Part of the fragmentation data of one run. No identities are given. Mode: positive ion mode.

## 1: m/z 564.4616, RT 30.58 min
265.106; 10.3 | 270.230; 100.0 | 270.863; 5.6 | 321.164; 3.7 | 508.433; 47.8 | 528.349; 13.8 | 546.468; 25.7

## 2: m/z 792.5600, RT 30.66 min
605.611; 12.7 | 606.617; 18.7 | 607.578; 100.0 | 608.290; 3.6

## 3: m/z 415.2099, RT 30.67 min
119.054; 100.0 | 127.004; 7.0 | 132.995; 4.9 | 143.065; 3.3 | 171.107; 32.3 | 172.093; 4.4 | 270.261; 49.1 | 271.235; 11.3 | 277.076; 7.2 | 295.101; 26.7 | 298.296; 12.0 | 397.276; 5.5

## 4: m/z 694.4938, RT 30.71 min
183.994; 18.0 | 337.257; 7.4 | 514.451; 6.1 | 532.522; 3.1 | 607.405; 100.0 | 638.370; 23.5 | 676.425; 19.1 | 677.510; 5.8

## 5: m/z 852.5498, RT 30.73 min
184.011; 87.8 | 551.581; 4.3 | 577.584; 6.7 | 578.605; 6.9 | 579.620; 6.2 | 592.649; 3.9 | 652.876; 3.6 | 653.591; 100.0 | 667.595; 24.4 | 765.605; 3.9 | 816.741; 3.7 | 833.623; 5.4 | 834.643; 61.4 | 835.629; 4.0

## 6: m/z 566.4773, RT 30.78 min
270.247; 4.1 | 271.252; 4.7 | 272.237; 4.0 | 295.137; 13.7 | 298.269; 91.5 | 316.276; 17.1 | 356.219; 6.2 | 440.417; 4.4 | 510.384; 10.9 | 528.374; 3.9 | 530.504; 5.1 | 548.478; 100.0 | 549.480; 12.4

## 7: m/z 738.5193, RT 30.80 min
183.978; 100.0 | 184.961; 17.4 | 218.096; 7.4 | 263.215; 9.6 | 265.263; 7.3 | 364.285; 21.3 | 375.247; 59.9 | 378.227; 11.1 | 597.482; 56.9 | 682.500; 10.2 | 702.552; 7.1 | 703.479; 7.6 | 720.493; 79.7 | 721.396; 19.8

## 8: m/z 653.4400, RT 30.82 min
199.111; 6.8 | 251.122; 7.2 | 259.090; 10.3 | 341.297; 20.7 | 365.257; 6.9 | 367.325; 9.1 | 369.282; 13.1 | 515.345; 30.1 | 517.369; 28.0 | 533.366; 77.5 | 597.363; 51.1 | 625.490; 10.6 | 634.867; 7.8 | 635.487; 100.0

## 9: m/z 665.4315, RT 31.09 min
443.246; 9.2 | 499.332; 7.1 | 553.309; 5.1 | 591.368; 10.5 | 609.350; 63.9 | 647.418; 100.0

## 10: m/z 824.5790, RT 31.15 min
184.017; 25.9 | 496.404; 3.5 | 522.458; 4.1 | 551.504; 18.4 | 611.569; 8.0 | 625.556; 23.6 | 639.576; 54.1 | 765.593; 4.3 | 788.507; 3.3 | 806.581; 100.0 | 807.490; 6.3

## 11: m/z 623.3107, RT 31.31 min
267.246; 48.5 | 322.010; 22.9 | 511.278; 10.2 | 567.353; 100.0 | 606.240; 83.2

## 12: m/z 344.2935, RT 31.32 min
241.261; 4.8 | 243.273; 4.7 | 257.269; 4.3 | 283.350; 5.3 | 284.222; 5.8 | 287.246; 4.9 | 288.297; 100.0 | 289.180; 8.4 | 298.324; 39.9 | 326.269; 50.1 | 327.291; 31.9 | 328.142; 4.7 | 329.290; 28.0 | 330.323; 17.7

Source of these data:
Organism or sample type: Homo sapiens
Instrument: LTQ Orbitrap Velos
Preparation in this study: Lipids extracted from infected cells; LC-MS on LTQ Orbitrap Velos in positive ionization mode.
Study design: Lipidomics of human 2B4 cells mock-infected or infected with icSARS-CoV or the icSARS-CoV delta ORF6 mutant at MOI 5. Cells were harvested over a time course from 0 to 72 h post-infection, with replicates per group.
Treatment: icSARS-CoV infection
Time: 36 h post-infection
Material: cells
Strain: 2B4
Dose: MOI 5
Method: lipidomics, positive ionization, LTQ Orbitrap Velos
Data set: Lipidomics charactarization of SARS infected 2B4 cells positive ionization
